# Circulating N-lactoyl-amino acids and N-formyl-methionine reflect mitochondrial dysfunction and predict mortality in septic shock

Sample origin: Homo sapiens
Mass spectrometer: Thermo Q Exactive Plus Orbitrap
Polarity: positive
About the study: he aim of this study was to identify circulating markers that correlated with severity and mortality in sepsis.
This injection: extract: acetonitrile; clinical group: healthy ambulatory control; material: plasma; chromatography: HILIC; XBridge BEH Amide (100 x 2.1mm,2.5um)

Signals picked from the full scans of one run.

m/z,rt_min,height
74.060,1.40,1.1e6
97.076,1.40,8.4e5
87.055,1.40,2.0e5
87.092,1.43,7.2e5
199.169,1.43,4.9e5
86.096,1.43,2.3e5
279.232,1.45,9.5e5
330.127,1.45,9.1e5
185.115,1.45,8.6e5
96.044,1.45,8.6e5
309.112,1.45,7.4e5
81.034,1.45,6.4e5
311.128,1.45,5.4e5
230.085,1.45,5.0e5
468.110,1.45,4.1e5
118.086,1.45,3.9e5
134.060,1.45,3.6e5
130.086,1.45,3.1e5
284.116,1.45,3.1e5
217.107,1.45,1.6e5
110.060,1.45,1.1e5
368.104,1.46,9.3e5
581.239,1.46,9.0e5
149.071,1.46,8.9e5
172.133,1.46,8.7e5
281.247,1.46,7.3e5
90.064,1.46,7.2e5
180.048,1.46,7.2e5
168.102,1.46,6.5e5
854.569,1.46,6.3e5
136.076,1.46,4.7e5
285.124,1.46,4.5e5
283.108,1.46,4.3e5
299.258,1.46,4.2e5
150.091,1.46,4.0e5
142.123,1.46,3.8e5
146.060,1.46,2.6e5
575.466,1.46,2.0e5
122.096,1.46,1.5e5
128.107,1.46,1.3e5
120.081,1.46,9.6e4
93.021,1.46,9.5e4
816.589,1.48,6.2e5
856.583,1.48,4.2e5
404.175,1.48,3.6e5
774.542,1.48,3.5e5
98.984,1.48,3.1e5
858.599,1.48,2.9e5
828.551,1.48,2.6e5
92.843,1.48,2.5e5
166.144,1.48,2.5e5
227.164,1.48,2.2e5
131.107,1.48,2.2e5
860.615,1.48,1.9e5
88.399,1.48,1.7e5
846.637,1.48,1.6e5
154.122,1.48,1.5e5
158.060,1.48,1.0e5
87.398,1.50,1.1e6
820.583,1.50,9.8e5
84.394,1.50,8.3e5
778.537,1.50,8.2e5
89.952,1.50,7.6e5
822.598,1.50,5.7e5
92.731,1.50,5.2e5
764.558,1.50,4.9e5
363.216,1.50,4.1e5
85.173,1.50,3.8e5
325.248,1.50,3.8e5
85.397,1.50,3.8e5
88.288,1.50,3.7e5
776.559,1.50,3.5e5
840.621,1.50,3.1e5
824.614,1.50,2.9e5
848.652,1.50,1.9e5
778.573,1.50,1.8e5
92.955,1.50,1.5e5
251.185,1.50,1.4e5
86.726,1.52,8.2e5
748.526,1.52,6.0e5
125.000,1.52,5.4e5
792.552,1.52,5.3e5
195.639,1.52,2.4e5
85.508,1.52,2.1e5
90.400,1.52,1.9e5
84.506,1.52,1.7e5
848.613,1.52,1.3e5
195.890,1.52,1.2e5
83.836,1.52,1.1e5
770.567,1.54,1.1e6
724.526,1.54,9.9e5
752.558,1.54,9.2e5
740.558,1.54,2.7e5
850.668,1.54,1.4e5
876.681,1.54,1.3e5
140.011,1.54,1.3e5
84.060,1.56,5.6e5
766.538,1.56,5.3e5
135.101,1.56,5.1e5
189.639,1.56,4.7e5
